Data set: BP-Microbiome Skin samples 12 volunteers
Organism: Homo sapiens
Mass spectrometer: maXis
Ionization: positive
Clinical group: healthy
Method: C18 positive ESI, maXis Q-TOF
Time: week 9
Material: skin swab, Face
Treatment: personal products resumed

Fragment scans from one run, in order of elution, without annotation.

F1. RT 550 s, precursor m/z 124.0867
108.8634 1
124.0888 100

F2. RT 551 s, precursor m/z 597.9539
76.0767 12
81.0190 8
81.0317 12
99.0765 10
101.0952 19
115.1112 76
117.0906 64
157.1226 8
158.9618 24
159.1376 12
173.1540 100
174.1569 17
175.1321 26
176.1384 11
185.1298 12
189.1506 9
203.1623 20
214.1546 27
226.9503 9
231.1959 23
232.1959 17
233.1729 31
241.2015 12
243.1719 25
249.2080 14
251.1909 16
261.2075 24
269.7207 23
272.1976 20
289.2351 12
291.2185 15
366.2863 11
367.2622 8
371.2413 13
429.2824 9
480.4038 11

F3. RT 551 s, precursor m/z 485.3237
83.0862 6
89.0590 12
101.0618 12
150.9407 12
176.1168 11
184.8909 12
191.0381 5
197.9856 15
200.8631 11
212.9052 9
224.9190 6
226.9569 6
244.8084 8
265.2811 10
312.8946 9
315.2303 12
344.7846 5
349.1949 11
353.2146 8
358.8824 6
371.3716 9
372.9208 6
383.7627 8
390.4351 7
402.2043 7
413.8167 11
418.7934 7
438.7646 7
439.8479 6
444.0981 6
450.8135 10
461.8288 11
466.7890 5
479.4536 6
483.4136 11
485.3202 100

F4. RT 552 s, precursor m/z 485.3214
80.9510 8
101.0620 3
121.0635 8
178.8843 6
184.8950 9
189.0757 8
190.9006 9
210.9083 9
216.9289 10
232.9100 1
236.8951 9
237.2349 8
264.2652 8
265.2809 9
268.8871 12
285.8056 5
312.8416 7
315.2018 10
316.8026 9
318.8369 7
346.7916 7
347.1804 9
369.3447 8
370.7968 11
371.8311 9
377.9857 5
404.7396 8
418.7931 6
426.8456 2
427.3263 9
446.3503 1
446.7115 8
479.3575 3
483.3937 14
485.3241 100

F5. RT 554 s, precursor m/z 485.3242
80.9511 22
82.9559 17
125.1307 21
148.9351 16
158.9576 12
216.9174 25
226.1582 14
226.9551 19
236.2351 12
242.2122 24
242.8468 18
255.2280 12
261.0761 20
284.8156 14
300.7949 17
317.1749 19
319.8428 19
328.8286 28
334.8216 19
350.9061 20
352.8004 24
352.9012 14
357.1713 19
358.3708 11
369.3443 16
370.7860 11
372.3840 15
418.7898 15
422.3324 11
423.3748 15
442.3116 14
465.3690 16
476.0086 14
482.4012 18
483.3938 30
485.3308 100

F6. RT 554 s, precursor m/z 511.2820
90.9374 12
90.9772 12
142.9370 100
143.9388 11
144.9336 14
144.9525 7
152.9797 8
158.9652 17
160.9456 15
162.9448 32
168.9291 10
177.1119 21
184.8818 14
190.0120 16
202.8630 12
216.9154 10
226.9541 12
237.1894 9
255.2534 9
264.2592 12
275.3146 7
298.8638 9
344.8662 8
362.8138 13
363.3138 13
381.3346 11
382.3197 9
398.2715 7
465.3776 15
493.4137 13
493.4887 9
507.8064 7
509.0704 8
509.4293 8
509.4607 11
511.2778 20

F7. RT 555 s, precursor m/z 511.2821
80.9476 17
82.9450 14
89.0591 17
107.9671 14
131.1067 11
142.9371 100
143.9413 11
144.9350 11
160.9516 14
172.1065 16
177.1157 14
184.8927 13
189.1554 13
195.1432 13
199.1457 12
213.9772 13
243.2127 14
264.2691 16
268.9040 10
283.1708 26
286.8793 12
295.0956 15
306.8884 10
339.9117 21
343.8557 12
352.8081 12
370.2391 12
381.3216 11
395.2308 16
420.2843 17
441.3048 14
444.4089 11
465.3814 11
490.4422 11
509.2995 11
511.2772 29

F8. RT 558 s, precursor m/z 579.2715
106.9533 10
128.8449 11
142.9417 19
149.0663 10
164.9197 100
190.1548 8
210.9263 7
217.1441 8
226.9544 9
240.9025 11
284.8210 14
295.0275 7
306.8904 8
327.3347 12
336.1474 9
341.3170 7
362.7007 10
377.0367 8
425.1852 7
443.2129 7
447.3643 11
447.8396 10
484.7186 7
485.2921 6
495.7264 9
510.3008 6
511.2982 8
541.2524 7
554.4713 6
561.4114 7
576.5026 12
576.5449 11
576.6472 7
577.3300 8
577.5042 18
579.2658 14

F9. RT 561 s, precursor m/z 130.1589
111.0187 9
130.1591 100

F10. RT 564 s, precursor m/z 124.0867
97.1814 10
124.0872 100

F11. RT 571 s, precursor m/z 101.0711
87.2896 15
101.0718 100

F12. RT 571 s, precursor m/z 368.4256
80.9532 15
133.0004 4
166.0196 12
175.1450 12
179.1774 14
184.8927 28
185.8942 16
190.9120 13
201.1678 15
202.8574 18
203.1747 12
205.9126 6
218.9169 8
247.2378 14
252.8794 15
255.8415 22
261.1855 14
298.8571 10
311.1535 12
321.8584 13
322.8721 11
324.0054 15
324.3383 12
366.1327 13
366.3973 11
368.4240 100

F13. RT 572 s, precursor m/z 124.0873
123.0888 18
123.9638 23
124.0359 18
124.0859 100

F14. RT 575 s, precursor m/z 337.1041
75.1064 3
84.0787 21
151.1022 24
154.0956 14
163.1100 19
172.9682 24
184.8036 16
185.8807 20
189.1336 19
190.9093 19
193.1240 30
200.8663 12
225.1103 20
234.1501 3
250.9147 14
268.0962 19
280.1549 14
290.8832 10
312.9058 18
319.2851 18
320.2200 10
331.7154 22
337.1049 100

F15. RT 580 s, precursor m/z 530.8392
111.1193 26
132.9869 33
158.9655 34
184.8876 20
191.9107 46
226.9521 100
227.2692 18
227.9590 42
252.9344 25
264.9357 24
285.2357 40
294.9322 37
296.8657 47
298.8576 35
306.8871 32
308.8928 24
315.9659 38
326.8820 17
338.7697 28
344.7747 29
346.7782 48
354.8353 20
362.9358 23
384.7382 30
394.9193 38
395.8481 40
431.4019 28
475.4460 26
483.7305 26
485.8095 45
488.2794 20
511.2717 21
512.2745 33
512.3195 37
517.4393 33
528.4904 23

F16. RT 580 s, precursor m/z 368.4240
132.9868 8
147.1358 10
182.9087 9
183.1024 1
184.8901 7
210.9551 4
216.9314 9
217.9680 7
236.0430 3
244.9863 8
245.8489 8
257.7562 1
270.8833 6
284.8092 4
300.8539 7
303.8091 6
320.1312 8
320.8608 10
321.8693 6
323.9984 6
324.7999 10
334.3493 6
338.8023 5
364.7061 11
366.3633 7
368.4265 100

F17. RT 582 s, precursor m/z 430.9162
158.9630 60
226.9532 100
227.9110 16
227.9560 28
242.8505 27
242.9514 18
265.2432 8
275.8069 13
294.9459 22
294.9800 44
300.2407 22
320.8575 27
363.0873 20
382.7677 19
416.2114 16
417.8312 33
428.3066 23
429.3111 25
429.3893 13

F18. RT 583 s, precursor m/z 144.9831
86.0645 16
101.0725 18
103.9535 20
118.9062 18
121.9677 100
122.0482 7
122.1492 14
122.9745 13
123.9656 12
127.1112 15
128.0746 7
131.9611 7
133.9597 15
144.9813 93

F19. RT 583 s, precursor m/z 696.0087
76.0762 52
101.0965 73
107.9632 55
115.0747 58
115.1429 60
157.1187 51
173.1516 100
174.1602 45
190.9011 74
218.9144 44
226.9547 100
231.2031 49
233.1750 66
241.2022 52
245.0799 44
256.2364 68
268.9535 43
300.2443 54
327.7561 45
347.2820 45
371.2350 45
385.8075 47
389.2787 45
407.2930 52
408.7667 43
495.3377 44
503.3201 44
560.4188 44
562.4747 45
685.5599 49
687.4976 65
687.9961 45
692.6190 49
693.5378 52
694.4946 58
696.0038 93

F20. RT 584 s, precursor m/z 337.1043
89.0593 38
135.1159 39
141.9357 28
156.1410 29
174.0815 3
179.0899 29
221.0786 22
224.1692 3
238.9168 29
254.1437 17
270.8509 23
280.0357 30
294.1511 28
294.9187 27
297.1967 24
319.2822 32
320.2917 26
335.1900 17
337.1084 100

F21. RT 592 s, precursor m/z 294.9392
90.9772 73
99.9882 19
106.8835 21
142.9916 23
158.9637 64
159.9647 25
171.0809 22
176.9786 21
182.8875 21
226.9508 100
227.0206 22
227.1974 11
228.9657 25
253.7446 3
277.2019 16
293.1836 11

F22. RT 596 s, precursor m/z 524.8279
105.9501 43
121.0965 53
136.1156 48
158.9651 20
184.8979 43
184.9763 37
210.1212 41
226.9600 36
235.2065 48
235.7892 62
242.9273 32
246.1073 46
250.8829 43
252.8749 71
252.9369 47
265.1712 70
270.8974 52
320.8651 100
321.8688 33
323.8691 32
342.2389 21
345.8118 25
345.9818 15
352.8899 52
381.3315 64
386.9629 21
387.1467 46
388.8618 73
388.9010 23
456.8570 33
457.8646 25
464.9872 65
487.1016 35
519.3162 40
522.4557 51
522.6024 32

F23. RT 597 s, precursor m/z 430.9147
90.9797 20
116.0467 25
158.9620 22
161.0195 26
226.9514 100
226.9997 27
228.9549 15
229.0132 20
250.8799 17
292.9718 12
294.9349 24
294.9862 25
295.0886 24
296.8698 18
311.2830 44
316.9554 18
362.9239 32
363.8368 19
411.4588 13
428.2563 12
428.4455 17
429.3101 24

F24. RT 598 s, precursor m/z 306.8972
90.9757 100
149.0224 25
158.9651 65
198.8567 37
212.8619 40
214.8707 20
217.2199 33
218.8726 64
230.8671 35
236.8833 28
238.9086 30
239.8850 21
240.8929 24
249.1302 32
249.9079 28
251.2894 11
258.8613 26
260.8834 29
262.8425 28
290.8897 28
297.1582 4
304.8595 24
305.1546 14
